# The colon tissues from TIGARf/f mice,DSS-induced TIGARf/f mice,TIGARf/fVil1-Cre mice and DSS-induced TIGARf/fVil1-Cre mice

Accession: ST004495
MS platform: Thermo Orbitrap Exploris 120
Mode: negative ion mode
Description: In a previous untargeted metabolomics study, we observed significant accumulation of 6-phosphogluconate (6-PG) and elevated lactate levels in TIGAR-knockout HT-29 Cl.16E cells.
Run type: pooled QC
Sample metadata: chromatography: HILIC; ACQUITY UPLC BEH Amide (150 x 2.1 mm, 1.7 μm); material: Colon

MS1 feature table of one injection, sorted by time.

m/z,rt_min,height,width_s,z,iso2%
73.0295,4.40,2.0e5,23,-,-
123.9021,4.41,4.5e5,2,-,-
106.0411,4.41,2.2e5,4,-,-
112.9859,4.43,8.8e5,1,-,-
381.0087,4.44,2.2e5,35,-,-
112.9859,4.45,8.4e5,1,-,-
124.9914,4.46,2.4e5,2,-,-
246.0885,4.47,2.8e5,2,1,-
119.0170,4.47,2.2e5,18,-,-
116.9725,4.47,1.6e5,19,-,-
216.9979,4.48,1.4e5,2,-,-
125.9002,4.48,2.9e5,60,-,-
221.8005,4.48,2.5e5,4,-,-
87.0090,4.49,7.0e5,1,1,-
123.9021,4.49,6.4e5,2,-,-
223.7982,4.49,3.9e5,4,1,50
178.8153,4.49,1.7e5,6,-,-
121.9441,4.49,1.8e5,32,-,-
85.0043,4.51,1.2e6,2,-,-
187.8611,4.51,1.5e5,3,-,-
144.8664,4.52,1.2e6,3,-,-
236.9797,4.52,9.8e5,3,-,-
192.8563,4.52,9.8e5,3,-,-
146.8635,4.52,8.3e5,3,-,-
186.8641,4.52,2.6e5,2,-,-
244.8969,4.52,1.8e5,2,-,-
249.9704,4.52,1.7e5,2,-,-
194.8535,4.52,1.5e5,2,-,-
263.8894,4.52,8.8e5,2,-,-
123.9021,4.52,5.5e5,3,-,-
223.8395,4.52,2.7e5,2,-,-
247.8923,4.52,2.7e5,1,-,-
265.8865,4.52,1.7e5,2,-,-
188.8611,4.52,1.6e5,2,-,-
297.8691,4.52,1.5e5,1,-,-
177.9030,4.52,1.5e5,3,-,-
217.8500,4.52,1.5e5,2,-,-
221.8424,4.53,1.3e6,3,-,-
259.8161,4.53,1.1e6,2,-,-
220.8730,4.53,4.8e5,1,-,-
253.8267,4.53,2.6e5,2,-,-
256.8219,4.53,2.5e5,2,-,-
154.8687,4.53,1.9e5,3,-,-
258.8190,4.53,1.7e5,3,-,-
172.8831,4.53,1.5e5,1,-,-
220.8453,4.53,1.5e5,3,-,-
155.8656,4.53,1.1e6,3,-,-
193.8541,4.53,1.1e6,1,-,-
143.8685,4.53,1.1e6,1,-,-
171.8311,4.53,1.0e6,3,-,-
201.8020,4.53,8.1e5,3,-,-
145.8654,4.53,5.3e5,2,-,-
326.9938,4.53,4.8e5,2,-,-
175.8284,4.53,4.5e5,19,-,-
193.8156,4.53,3.8e5,2,-,-
147.8610,4.53,3.0e5,1,-,-
269.8540,4.53,2.1e5,1,-,-
267.8575,4.53,1.9e5,1,-,-
268.8555,4.53,1.8e5,2,-,-
178.8227,4.53,1.7e5,22,-,-
270.8523,4.53,1.4e5,2,-,-
135.8948,4.54,1.1e6,3,1,-
161.0092,4.54,7.5e5,3,-,-
186.9246,4.54,6.1e5,2,-,-
299.9629,4.54,5.4e5,1,-,-
119.9470,4.54,4.9e5,3,-,-
225.9263,4.54,4.8e5,3,-,-
132.9002,4.54,4.6e5,3,-,-
272.9441,4.54,3.0e5,2,-,-
160.9355,4.54,2.9e5,3,-,-
236.9665,4.54,2.8e5,1,-,-
203.0871,4.54,2.5e5,3,-,-
157.8627,4.54,1.9e5,2,-,-
206.9745,4.54,1.9e5,2,-,-
173.8856,4.54,1.9e5,4,-,-
214.9965,4.54,1.7e5,3,-,-
266.0437,4.54,1.5e5,6,-,-
106.9808,4.54,8.5e5,3,-,-
159.8452,4.54,7.4e5,3,-,-
79.9572,4.54,4.3e5,3,-,-
120.0316,4.54,3.8e5,13,-,-
268.8009,4.54,3.8e5,2,-,-
202.8031,4.54,3.0e5,3,-,-
80.9652,4.54,2.1e5,4,-,-
210.8423,4.54,1.7e5,2,-,-
181.0003,4.54,1.5e5,3,-,-
200.8061,4.55,6.6e5,3,-,-
262.7839,4.55,3.3e5,2,-,-
245.9249,4.55,2.8e5,2,-,-
151.0261,4.55,2.8e5,2,-,-
260.7868,4.55,2.6e5,1,-,-
270.7980,4.55,2.6e5,1,-,-
264.7809,4.55,2.4e5,2,-,-
266.8038,4.55,2.1e5,2,-,-
247.9221,4.55,2.0e5,2,-,-
153.0018,4.55,1.9e5,3,-,-
399.0959,4.55,1.8e5,2,-,-
150.8867,4.55,1.7e5,1,-,-
194.9058,4.55,5.8e5,3,-,-
180.8598,4.55,4.5e5,6,-,-
116.9286,4.55,3.4e5,20,-,-
177.8600,4.55,3.0e5,5,-,-
198.9076,4.55,1.8e5,3,-,-
179.8607,4.55,1.6e5,5,-,-
85.0043,4.56,9.1e5,3,-,-
178.8590,4.56,3.2e5,5,-,-
158.8467,4.56,2.5e5,6,-,-
281.0142,4.56,2.0e5,4,-,-
128.8922,4.56,9.7e5,5,1,-
176.8589,4.56,2.3e5,6,-,-
182.8616,4.56,2.1e5,6,-,-
312.9083,4.57,4.7e5,4,1,45
129.0193,4.57,3.9e5,2,-,-
330.9189,4.57,3.2e5,4,1,49
258.9210,4.57,3.2e5,4,-,-
122.9758,4.57,3.1e5,6,-,-
275.9352,4.57,2.6e5,4,-,-
277.9313,4.57,2.1e5,3,1,-
241.0013,4.57,1.4e5,4,-,-
130.8893,4.57,1.1e6,5,1,37
276.9778,4.57,1.5e5,4,-,-
276.9316,4.58,1.1e6,4,-,-
180.0336,4.58,6.8e5,2,-,-
213.0171,4.58,4.1e5,4,-,-
199.9540,4.58,1.9e5,3,1,-
216.9648,4.58,2.9e5,3,-,-
191.0196,4.59,1.8e5,6,-,-
836.0085,4.59,1.5e5,3,1,102
137.9867,4.59,7.1e5,3,-,-
197.9579,4.59,3.7e5,3,-,-
99.9258,4.59,1.5e5,3,-,-
139.8970,4.60,1.1e6,2,-,-
138.8602,4.60,2.2e5,4,-,-
136.8631,4.60,1.3e6,4,-,-
129.0194,4.60,4.1e5,3,-,-
159.8869,4.60,1.5e5,3,-,-
135.0317,4.61,5.3e5,2,-,-
227.0441,4.61,2.2e5,5,-,-
232.9246,4.61,2.2e5,4,1,-
208.9347,4.61,2.0e5,4,-,-
300.0395,4.61,8.0e5,2,1,-
148.8638,4.61,5.0e5,5,-,-
120.0316,4.61,4.0e5,8,-,-
194.0492,4.61,1.7e5,1,-,-
191.0673,4.61,1.6e5,5,-,-
159.9055,4.62,9.2e5,2,-,-
161.8422,4.62,7.9e5,6,-,-
141.8949,4.62,7.8e5,5,-,-
192.9586,4.62,5.9e5,11,-,-
116.9178,4.62,5.8e5,5,-,-
262.7840,4.62,4.7e5,1,-,-
96.9221,4.62,3.4e5,2,-,-
202.8032,4.62,3.3e5,2,-,-
270.7979,4.62,3.3e5,1,-,-
264.7812,4.62,3.0e5,1,-,-
210.8424,4.62,2.2e5,1,-,-
194.9556,4.62,2.1e5,10,-,-
260.7870,4.62,2.1e5,2,-,-
283.0685,4.62,1.9e5,1,-,-
208.8452,4.62,1.7e5,1,-,-
186.9247,4.62,1.0e6,1,-,-
268.8008,4.62,4.3e5,1,-,-
173.8856,4.62,4.0e5,1,-,-
171.8888,4.62,4.0e5,2,-,-
175.8284,4.62,3.9e5,6,-,-
137.8918,4.62,3.0e5,7,-,-
206.9746,4.62,2.9e5,1,-,-
266.8040,4.62,2.8e5,1,-,-
143.8922,4.62,2.8e5,4,-,-
232.9651,4.62,2.6e5,1,-,-
178.8227,4.62,1.9e5,6,-,-
171.8311,4.63,1.2e6,4,-,-
155.8657,4.63,1.2e6,3,-,-
119.9470,4.63,6.5e5,4,-,-
143.8685,4.63,6.0e5,2,-,-
193.8542,4.63,5.9e5,2,-,-
118.9926,4.63,5.8e5,5,-,-
193.8156,4.63,4.3e5,2,-,-
145.8654,4.63,3.7e5,1,-,-
198.9076,4.63,3.4e5,1,-,-
147.8611,4.63,2.2e5,1,-,-
154.8688,4.63,2.0e5,3,-,-
218.8765,4.63,1.2e6,2,-,-
225.9266,4.63,9.3e5,2,-,-
220.8730,4.63,3.5e5,2,-,-
186.8641,4.63,2.4e5,3,-,-
121.9441,4.63,2.1e5,6,-,-
253.8268,4.63,2.1e5,2,-,-
217.8501,4.63,1.4e5,3,-,-
259.8161,4.64,1.3e6,3,-,-
263.8894,4.64,1.1e6,3,-,-
223.8395,4.64,2.6e5,3,-,-
247.8922,4.64,2.6e5,2,-,-
258.8189,4.64,2.3e5,3,-,-
256.8220,4.64,2.3e5,3,-,-
265.8864,4.64,1.8e5,3,-,-
299.8662,4.64,1.7e5,2,-,-
177.9028,4.64,1.6e5,6,-,-
190.8593,4.64,1.3e6,4,-,-
144.8664,4.64,1.0e6,4,-,-
192.8563,4.64,8.1e5,4,-,-
220.8452,4.64,1.5e5,3,-,-
297.8692,4.64,1.5e5,3,-,-
146.8635,4.64,7.0e5,4,-,-
217.8782,4.65,4.2e5,3,-,-
164.8359,4.65,2.0e5,4,-,-
171.8852,4.65,5.7e5,3,-,-
125.9002,4.65,2.2e5,26,-,-
219.8753,4.66,1.7e5,3,-,-
173.8821,4.66,1.6e5,3,-,-
244.8971,4.66,3.0e5,3,-,-
214.7832,4.67,2.1e5,5,-,-
216.7807,4.67,1.8e5,5,-,-
198.9037,4.67,1.7e5,3,-,-
201.8478,4.67,6.2e5,4,-,-
123.9021,4.67,4.5e5,7,-,-
187.8610,4.67,1.6e5,5,-,-
118.9926,4.68,4.5e5,2,-,-
524.2993,4.69,5.9e5,3,1,7
374.9917,4.70,2.7e5,24,-,-
116.9725,4.70,1.9e5,6,-,-
245.0125,4.70,4.2e5,2,1,-
223.7983,4.70,1.5e5,19,-,-
118.9926,4.71,5.3e5,3,-,-
155.8741,4.71,1.4e5,8,-,-
243.1601,4.71,1.9e5,2,-,-
152.0023,4.72,4.7e5,3,-,-
99.0088,4.72,2.0e5,20,-,-
177.0404,4.72,2.0e5,3,-,-
227.0441,4.72,1.8e5,3,-,-
86.0247,4.72,1.6e5,3,-,-
368.2225,4.72,1.5e5,58,-,-
160.0074,4.73,1.3e6,2,-,-
189.0669,4.73,7.4e5,2,1,23
87.0087,4.73,6.2e5,12,-,-
222.1347,4.73,4.4e5,2,1,-
213.0172,4.73,4.2e5,3,1,37
70.0298,4.73,4.1e5,3,-,-
129.0194,4.73,4.0e5,3,1,-
211.9292,4.73,3.7e5,3,-,-
219.9775,4.73,3.1e5,22,-,-
188.0829,4.73,3.0e5,2,-,-
116.9725,4.73,2.4e5,18,-,-
238.9482,4.73,2.3e5,2,-,-
119.0170,4.73,2.2e5,7,-,-
122.9758,4.73,2.0e5,3,-,-
191.0197,4.73,1.9e5,2,-,-
117.0192,4.73,1.8e5,3,-,-
72.9931,4.73,1.5e5,3,-,-
116.0176,4.73,1.4e5,3,-,-
244.9850,4.73,8.9e5,2,1,5
255.0258,4.74,3.1e5,2,-,-
184.0102,4.74,1.6e5,24,-,-
171.8307,4.76,2.3e5,3,-,-
169.8341,4.76,9.7e5,6,-,-
167.8370,4.76,8.0e5,5,-,-
243.8994,4.76,3.8e5,3,-,-
190.8592,4.76,3.3e5,5,-,-
160.8420,4.76,3.2e5,7,-,-
162.8390,4.76,2.9e5,6,-,-
153.8686,4.76,2.5e5,5,-,-
136.8917,4.76,1.7e5,7,-,-
155.8657,4.76,1.5e5,5,-,-
144.8664,4.77,2.6e5,5,-,-
116.9286,4.77,3.0e5,7,-,-
192.8563,4.77,2.0e5,5,-,-
199.8499,4.78,1.2e6,11,-,-
163.8403,4.78,6.5e5,5,-,-
165.8374,4.78,5.4e5,5,-,-
134.8947,4.78,4.7e5,8,-,-
123.9021,4.78,4.7e5,5,-,-
120.0316,4.78,4.1e5,9,1,-
146.8635,4.78,1.8e5,5,-,-
119.9470,4.79,5.2e5,20,-,-
118.9926,4.79,4.3e5,9,-,-
201.8478,4.79,4.8e5,12,-,-
216.7806,4.79,2.0e5,11,-,-
173.8314,4.80,8.9e5,11,-,-
178.8227,4.80,1.6e5,11,-,-
175.8284,4.80,3.6e5,10,-,-
87.0087,4.82,3.1e5,3,-,-
116.9286,4.82,3.1e5,3,-,-
171.8346,4.84,8.6e5,12,-,-
120.0316,4.86,3.8e5,6,-,-
214.7832,4.86,2.2e5,11,-,-
87.0087,4.86,3.0e5,2,-,-
296.0082,4.89,1.5e5,3,-,-
116.9286,4.89,3.3e5,4,-,-
87.0087,4.89,3.2e5,1,-,-
283.0285,4.90,1.6e5,23,1,-
158.9391,4.90,5.1e5,23,-,-
118.9926,4.91,4.3e5,2,-,-
123.9021,4.91,3.9e5,3,-,-
189.0669,4.91,3.7e5,8,1,-
87.0451,4.91,3.5e5,2,-,-
87.0087,4.91,3.1e5,5,-,-
299.0062,4.92,6.4e5,23,-,-
396.2176,4.92,2.5e5,58,-,-
217.9605,4.93,2.0e5,24,1,-
118.9926,4.94,3.8e5,4,-,-
242.0783,4.94,8.5e5,2,1,-
188.0829,4.97,2.3e5,10,-,-
185.0431,4.97,9.6e5,2,-,-
188.0174,4.97,4.1e5,3,-,-
261.0293,4.97,3.4e5,2,-,-
229.0694,4.97,2.9e5,2,1,-
143.9915,4.98,3.4e5,14,-,-
381.0086,4.99,2.5e5,22,-,-
223.0200,4.99,2.3e5,21,-,-
463.0120,4.99,1.7e5,21,-,-
305.0231,4.99,2.3e5,21,-,-
123.9021,5.00,3.5e5,33,-,-
243.0622,5.00,3.6e5,2,1,-
176.8433,5.01,1.5e5,43,-,-
171.9470,5.01,1.2e6,5,-,-
188.9115,5.01,3.2e5,5,-,-
190.9099,5.01,1.5e5,5,-,-
71.0138,5.02,7.1e5,1,-,-
171.0150,5.03,3.2e5,5,-,-
155.9520,5.03,4.0e5,4,-,-
313.0518,5.03,3.8e5,2,-,-
225.9575,5.03,2.8e5,4,-,-
114.0244,5.03,2.7e5,3,-,-
241.9736,5.03,2.6e5,4,-,-
395.0545,5.03,2.4e5,3,-,-
174.9624,5.03,2.1e5,4,-,-
419.0477,5.03,1.7e5,2,-,-
277.0242,5.04,1.2e6,3,1,-
87.0088,5.04,1.2e6,4,-,-
115.0207,5.04,1.1e6,2,-,-
71.0139,5.04,7.8e5,2,-,-
217.0117,5.04,6.8e5,3,-,-
307.0347,5.04,5.7e5,2,-,-
244.9676,5.04,3.8e5,4,-,-
389.0374,5.04,3.8e5,3,-,-
359.0267,5.04,2.8e5,4,-,-
291.0574,5.04,1.6e5,3,-,-
471.0405,5.04,1.6e5,3,-,-
501.0510,5.04,1.6e5,2,-,-
425.0649,5.04,1.4e5,2,-,-
203.0871,5.04,2.8e5,3,-,-
261.0466,5.04,2.4e5,3,-,-
148.9802,5.04,1.5e5,5,-,-
99.9258,5.05,4.0e5,4,-,-
204.9652,5.05,3.5e5,5,-,-
205.9632,5.05,3.0e5,6,-,-
210.9590,5.05,1.5e5,5,-,-
146.9831,5.05,3.9e5,5,-,-
199.9783,5.06,3.7e5,4,-,-
257.9837,5.06,3.4e5,4,-,-
114.9206,5.06,1.7e5,14,-,-
73.0295,5.07,4.5e5,4,-,-
329.0166,5.07,2.7e5,6,-,-
110.0612,5.09,3.2e5,6,-,-
124.0404,5.09,2.7e5,6,-,-
426.0824,5.09,2.6e5,6,-,-
93.0206,5.09,2.3e5,12,-,-
152.0717,5.09,2.3e5,7,-,-
312.1302,5.09,4.5e5,2,1,-
184.0615,5.09,4.5e5,6,-,-
279.0622,5.09,1.4e5,2,1,-
222.0983,5.10,8.7e5,2,1,-
132.8679,5.10,7.1e5,24,-,-
258.0750,5.10,4.8e5,2,1,30
118.9926,5.10,4.0e5,3,-,-
285.0941,5.10,2.2e5,2,-,-
119.0350,5.11,3.1e5,8,-,-
164.0717,5.11,4.8e5,6,1,-
254.0340,5.11,2.6e5,3,-,-
348.1041,5.12,3.2e5,6,1,-
210.0384,5.12,3.0e5,3,-,-
321.1302,5.12,2.0e5,2,-,-
217.9605,5.12,2.2e5,27,-,-
184.0102,5.12,1.5e5,27,-,-
180.0278,5.13,7.5e5,4,1,-
120.0316,5.13,3.8e5,12,1,-
256.0139,5.13,2.2e5,4,-,-
274.9844,5.13,1.5e5,4,-,-
183.0023,5.13,1.1e6,5,1,-
219.0387,5.13,4.6e5,3,1,-
218.9583,5.13,3.1e5,27,-,-
125.0245,5.13,1.7e5,7,-,-
112.9225,5.14,3.7e5,15,-,-
118.9926,5.14,3.8e5,3,-,-
221.0667,5.14,3.7e5,7,1,-
202.0261,5.14,1.9e5,27,-,-
167.8776,5.15,2.3e5,57,-,-
387.0255,5.16,1.5e5,21,-,-
305.0231,5.16,3.4e5,30,1,-
463.0115,5.16,1.6e5,28,-,-
93.0207,5.17,2.2e5,3,-,-
170.8332,5.17,1.0e6,1,-,-
168.8363,5.17,6.5e5,1,-,-
172.8304,5.17,5.9e5,1,-,-
119.9470,5.17,3.5e5,3,-,-
130.0874,5.18,6.9e5,4,1,-
283.0286,5.18,1.9e5,26,-,-
212.0905,5.18,1.7e5,4,-,-
231.9785,5.19,1.7e5,54,-,-
100.0040,5.19,1.5e5,3,-,-
